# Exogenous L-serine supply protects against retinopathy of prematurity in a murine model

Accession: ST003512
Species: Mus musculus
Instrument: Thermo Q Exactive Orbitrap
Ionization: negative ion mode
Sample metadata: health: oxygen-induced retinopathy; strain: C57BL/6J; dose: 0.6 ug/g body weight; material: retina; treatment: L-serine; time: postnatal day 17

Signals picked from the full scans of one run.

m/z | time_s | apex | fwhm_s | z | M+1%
268.923 | 1321 | 8.0e5 | 11 | 1 | 2
416.840 | 1321 | 7.8e5 | 12 | 1 | 4
334.895 | 1321 | 7.6e5 | 11 | 1 | 5
166.956 | 1321 | 5.9e5 | 19 | 1 | 3
106.040 | 1321 | 5.3e5 | 5 | 1 | 3
284.897 | 1321 | 3.7e5 | 14 | - | -
400.867 | 1321 | 3.6e5 | 9 | 1 | 5
80.010 | 1321 | 2.4e5 | 15 | - | -
472.807 | 1321 | 2.4e5 | 14 | 1 | 6
96.987 | 1321 | 2.3e5 | 15 | - | -
107.035 | 1321 | 1.3e5 | 5 | - | -
272.921 | 1321 | 1.2e5 | 12 | - | -
204.912 | 1322 | 5.7e6 | 22 | 1 | 2
244.905 | 1322 | 4.5e6 | 15 | 1 | 2
178.933 | 1322 | 3.1e6 | 19 | - | -
326.850 | 1322 | 1.5e6 | 19 | 1 | 3
366.843 | 1322 | 9.6e5 | 15 | - | -
184.967 | 1322 | 7.2e5 | 15 | 1 | 2
432.814 | 1322 | 6.7e5 | 14 | 1 | 4
206.948 | 1322 | 4.0e5 | 12 | - | -
456.833 | 1322 | 2.4e5 | 11 | 1 | 7
288.894 | 1322 | 1.9e5 | 18 | - | -
538.779 | 1322 | 1.3e5 | 12 | 1 | 11
368.841 | 1322 | 1.2e5 | 17 | - | -
522.805 | 1322 | 1.1e5 | 11 | - | -
554.753 | 1322 | 1.1e5 | 14 | - | -
382.817 | 1324 | 3.6e5 | 22 | 1 | 4
200.940 | 1324 | 3.0e5 | 21 | - | -
448.788 | 1324 | 2.9e5 | 19 | - | -
180.931 | 1324 | 1.8e5 | 13 | - | -
488.781 | 1324 | 1.4e5 | 15 | - | -
260.878 | 1325 | 2.0e6 | 25 | 1 | 2
156.951 | 1325 | 3.8e5 | 21 | - | -
114.935 | 1326 | 1.5e5 | 62 | - | -
464.762 | 1326 | 1.2e5 | 25 | - | -
344.822 | 1326 | 1.1e5 | 26 | - | -
145.097 | 1343 | 1.4e6 | 23 | 1 | 5
153.111 | 1347 | 1.5e5 | 20 | - | -
131.081 | 1357 | 1.8e5 | 22 | 1 | 5
173.103 | 1358 | 6.3e5 | 23 | 1 | 5
183.111 | 1361 | 2.6e5 | 20 | - | -
114.935 | 1387 | 1.5e5 | 19 | - | -
114.935 | 1406 | 1.4e5 | 10 | 1 | 3
114.935 | 1416 | 1.4e5 | 29 | - | -
114.935 | 1442 | 1.3e5 | 14 | - | -
114.935 | 1453 | 1.3e5 | 310 | - | -
124.006 | 1493 | 1.7e5 | 6 | - | -
105.935 | 1578 | 2.0e5 | 45 | - | -
105.935 | 1633 | 1.8e5 | 22 | - | -
124.006 | 1655 | 1.1e5 | 5 | - | -
124.006 | 1758 | 1.1e5 | 5 | - | -
